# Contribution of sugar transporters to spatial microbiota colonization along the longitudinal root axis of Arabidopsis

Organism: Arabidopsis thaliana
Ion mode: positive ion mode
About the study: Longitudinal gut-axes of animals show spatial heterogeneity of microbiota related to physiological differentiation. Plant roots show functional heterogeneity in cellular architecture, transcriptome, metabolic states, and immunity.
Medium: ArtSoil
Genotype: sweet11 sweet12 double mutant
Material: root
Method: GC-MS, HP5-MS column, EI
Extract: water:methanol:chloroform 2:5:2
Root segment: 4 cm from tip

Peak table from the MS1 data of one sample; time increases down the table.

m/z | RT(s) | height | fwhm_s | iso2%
88.0 | 476 | 2.5e3 | 2 | -
95.0 | 476 | 2.3e3 | 4 | -
100.0 | 476 | 1.9e3 | 2 | -
200.0 | 476 | 1.8e3 | 2 | -
195.0 | 476 | 1.8e3 | 2 | -
119.9 | 476 | 1.5e3 | 2 | -
146.0 | 476 | 1.5e3 | 2 | -
232.0 | 476 | 1.4e3 | 1 | -
92.0 | 476 | 1.2e3 | 2 | -
90.0 | 476 | 1.0e3 | 3 | -
63.0 | 476 | 3.7e3 | 2 | -
143.0 | 476 | 3.2e3 | 2 | -
198.0 | 476 | 2.4e3 | 2 | -
86.0 | 476 | 2.3e3 | 2 | -
132.0 | 476 | 6.2e3 | 2 | -
120.9 | 476 | 1.5e3 | 2 | -
83.1 | 476 | 3.3e3 | 2 | -
145.0 | 476 | 1.6e3 | 2 | -
173.0 | 476 | 1.4e3 | 2 | -
248.9 | 478 | 1.5e3 | 2 | -
282.0 | 478 | 8.3e3 | 1 | -
283.0 | 478 | 4.5e3 | 2 | -
264.9 | 478 | 2.8e3 | 2 | -
191.0 | 478 | 1.7e3 | 2 | -
208.9 | 478 | 1.0e3 | 2 | -
156.0 | 479 | 7.9e3 | 2 | -
85.0 | 479 | 1.5e3 | 2 | -
100.0 | 480 | 8.2e3 | 2 | -
128.1 | 480 | 3.0e3 | 2 | -
129.0 | 480 | 2.0e3 | 2 | -
101.9 | 480 | 1.4e3 | 2 | -
246.1 | 480 | 3.0e3 | 2 | -
101.0 | 480 | 2.6e3 | 2 | -
142.1 | 480 | 1.8e3 | 2 | -
114.0 | 480 | 1.4e3 | 1 | -
189.0 | 482 | 1.5e3 | 2 | -
193.1 | 482 | 7.5e3 | 2 | -
194.1 | 482 | 1.9e3 | 1 | -
138.9 | 482 | 1.4e3 | 2 | -
113.0 | 482 | 1.1e3 | 5 | -
